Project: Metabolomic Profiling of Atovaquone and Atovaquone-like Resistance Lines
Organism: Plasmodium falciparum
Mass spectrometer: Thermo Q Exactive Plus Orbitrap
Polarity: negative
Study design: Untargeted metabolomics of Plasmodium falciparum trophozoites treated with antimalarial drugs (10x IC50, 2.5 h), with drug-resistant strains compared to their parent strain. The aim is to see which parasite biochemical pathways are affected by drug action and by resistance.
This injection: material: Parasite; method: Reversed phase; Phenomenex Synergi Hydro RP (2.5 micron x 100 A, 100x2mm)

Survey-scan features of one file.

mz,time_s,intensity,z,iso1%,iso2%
301.250,841,8.1e4,-,-,-
243.010,841,6.4e4,-,-,-
161.046,842,5.3e4,-,-,-
272.223,842,2.3e5,1,15,-
416.358,842,1.8e5,-,-,-
157.051,842,1.5e5,-,-,-
263.213,843,6.2e4,-,-,-
391.310,843,1.6e5,1,23,-
204.124,843,1.3e5,-,-,-
355.333,843,1.2e5,-,-,-
233.103,844,1.9e5,-,-,-
340.213,845,1.2e5,-,-,-
443.386,845,5.5e4,-,-,-
454.315,845,5.3e4,-,-,-
393.307,845,4.6e4,-,-,-
348.257,846,1.3e5,-,-,-
391.267,846,1.2e5,-,-,-
432.333,846,9.5e4,-,-,-
295.239,846,7.6e4,-,-,-
322.216,846,7.5e4,-,-,-
229.108,846,7.2e4,-,-,-
418.329,846,6.6e4,-,-,-
119.035,846,5.0e4,-,-,-
211.098,846,2.6e5,-,-,-
188.982,846,1.1e5,-,-,-
392.264,847,2.4e5,1,17,-
341.245,847,1.1e5,-,-,-
573.485,847,9.7e4,1,32,-
383.292,847,6.3e4,-,-,-
212.166,848,2.8e5,1,13,-
330.246,848,1.4e5,-,-,-
200.093,848,1.3e5,-,-,-
332.241,848,7.4e4,-,-,-
331.216,848,5.7e4,-,-,-
354.226,848,5.1e4,-,-,-
386.272,848,4.7e4,-,-,-
205.072,848,1.6e5,-,-,-
445.365,848,7.8e4,-,-,-
382.227,849,5.8e4,-,-,-
204.124,849,1.3e5,-,-,-
179.083,849,1.1e5,-,-,-
219.087,849,8.3e4,-,-,-
119.035,849,4.9e4,-,-,-
329.281,850,2.0e5,1,20,-
300.218,850,1.1e5,-,-,-
399.323,850,5.1e4,-,-,-
291.008,850,4.6e4,-,-,-
259.166,851,3.0e5,1,17,-
298.202,851,9.5e4,-,-,-
320.206,851,7.5e4,-,-,-
198.150,851,6.6e4,-,-,-
199.061,851,6.3e4,-,-,-
179.035,851,5.6e4,-,-,-
198.077,852,1.9e5,-,-,-
230.103,852,5.9e4,-,-,-
174.077,852,5.0e4,-,-,-
211.059,853,1.3e5,-,-,-
160.935,853,7.9e4,-,-,-
225.008,854,1.3e5,-,-,-
261.096,854,2.0e5,-,-,-
260.099,854,1.0e5,-,-,-
314.198,854,8.7e4,-,-,-
192.139,854,8.1e4,-,-,-
217.089,854,6.7e4,-,-,-
204.124,855,1.2e5,-,-,-
368.154,855,9.5e4,-,-,-
301.166,855,5.7e4,-,-,-
199.061,855,5.2e4,-,-,-
319.078,855,4.9e4,-,-,-
224.129,856,2.3e5,1,14,-
195.064,856,1.2e5,-,-,-
323.148,856,5.6e4,-,-,-
223.059,856,5.5e4,-,-,-
233.159,856,7.8e4,-,-,-
277.192,858,6.8e4,-,-,-
199.061,858,5.8e4,-,-,-
217.072,858,3.0e5,1,12,-
204.124,858,1.2e5,-,-,-
369.276,858,1.1e5,-,-,-
291.181,858,1.1e5,-,-,-
313.163,858,9.7e4,-,-,-
222.114,858,7.1e4,-,-,-
378.250,858,5.6e4,-,-,-
255.171,858,5.1e4,-,-,-
297.218,858,4.8e4,-,-,-
286.166,859,1.7e5,-,-,-
226.109,859,9.3e4,-,-,-
357.240,859,7.3e4,-,-,-
276.162,859,6.5e4,-,-,-
145.069,859,6.2e4,-,-,-
206.119,859,4.7e4,-,-,-
300.182,859,2.0e5,1,15,-
240.161,859,9.3e4,-,-,-
314.234,859,8.7e4,-,-,-
222.150,859,6.8e4,-,-,-
254.140,859,5.9e4,-,-,-
145.105,859,5.7e4,-,-,-
187.061,860,2.2e5,-,-,-
390.250,860,1.5e5,-,-,-
256.228,860,6.1e4,-,-,-
269.088,860,5.6e4,-,-,-
210.077,861,5.1e4,-,-,-
270.135,861,7.7e4,-,-,-
354.229,861,5.7e4,-,-,-
183.064,862,7.5e4,-,-,-
387.323,862,5.9e4,-,-,-
341.317,862,4.8e4,-,-,-
280.132,862,1.2e5,-,-,-
284.151,862,1.1e5,-,-,-
122.033,862,9.0e4,-,-,-
344.208,862,7.9e4,-,-,-
203.033,862,7.5e4,-,-,-
183.066,862,6.5e4,-,-,-
258.171,862,4.6e4,-,-,-
302.161,863,2.8e5,-,-,-
188.093,863,1.6e5,-,-,-
377.294,863,7.8e4,-,-,-
288.145,863,7.6e4,-,-,-
305.045,863,4.8e4,-,-,-
385.308,864,5.1e4,-,-,-
279.148,864,4.7e4,-,-,-
243.171,865,2.5e5,1,13,-
301.213,865,1.4e5,-,-,-
138.020,865,1.1e5,-,-,-
151.088,865,9.8e4,-,-,-
221.130,865,5.0e4,-,-,-
245.159,865,4.9e4,-,-,-
316.249,865,2.5e5,1,19,-
303.164,866,4.8e4,-,-,-
194.119,867,6.5e4,-,-,-
376.251,867,5.0e4,-,-,-
204.113,867,1.7e5,-,-,-
159.127,867,1.0e5,-,-,-
266.130,867,8.1e4,-,-,-
322.187,867,6.9e4,-,-,-
159.085,867,6.6e4,-,-,-
123.120,867,6.2e4,-,-,-
164.035,867,6.2e4,-,-,-
257.101,867,4.8e4,-,-,-
159.138,868,1.5e5,-,-,-
159.061,868,9.2e4,-,-,-
351.140,868,8.5e4,-,-,-
401.302,868,7.2e4,-,-,-
311.148,868,4.9e4,-,-,-
158.817,869,2.6e5,-,-,-
501.427,869,1.7e5,1,34,-
515.443,869,1.3e5,-,-,-
400.271,869,9.9e4,-,-,-
457.365,869,5.6e4,-,-,-
308.172,869,5.2e4,-,-,-
284.114,869,4.8e4,-,-,-
143.108,869,2.6e5,-,-,-
246.120,869,2.4e5,-,-,-
285.132,869,1.9e5,-,-,-
244.080,869,1.6e5,-,-,-
213.111,869,1.5e5,-,-,-
258.139,869,1.4e5,-,-,-
185.099,869,1.4e5,-,-,-
195.079,869,1.3e5,-,-,-
159.388,869,1.3e5,-,-,-
159.389,869,1.2e5,-,-,-
257.080,869,1.2e5,-,-,-
362.219,869,9.8e4,-,-,-
257.120,869,8.8e4,-,-,-
362.236,869,8.3e4,-,-,-
362.255,869,8.3e4,-,-,-
279.052,869,8.2e4,-,-,-
499.184,869,6.3e4,-,-,-
185.130,869,6.0e4,-,-,-
328.177,869,6.0e4,-,-,-
243.085,869,5.8e4,-,-,-
134.361,869,5.6e4,-,-,-
219.058,869,5.5e4,-,-,-
207.101,869,4.9e4,-,-,-
271.155,869,4.7e4,-,-,-
517.269,870,3.2e5,1,31,-
204.109,870,3.1e5,-,-,-
423.198,870,2.8e5,1,22,-
417.181,870,2.5e5,1,21,-
255.091,870,2.4e5,-,-,-
217.125,870,1.9e5,-,-,-
333.192,870,1.8e5,-,-,-
249.112,870,1.6e5,-,-,-
123.120,870,1.3e5,-,-,-
399.095,870,1.2e5,-,-,-
343.099,870,1.0e5,-,-,-
153.278,870,1.0e5,-,-,-
263.150,870,9.3e4,-,-,-
503.407,870,8.5e4,-,-,-
220.124,870,7.4e4,-,-,-
389.216,870,6.0e4,-,-,-
390.277,870,5.8e4,-,-,-
279.062,870,5.7e4,-,-,-
418.281,870,5.7e4,-,-,-
216.129,870,5.3e4,-,-,-
348.239,870,5.2e4,-,-,-
272.117,870,5.1e4,-,-,-
217.061,871,2.0e5,-,-,-
169.062,871,1.5e5,-,-,-
345.123,871,8.6e4,-,-,-
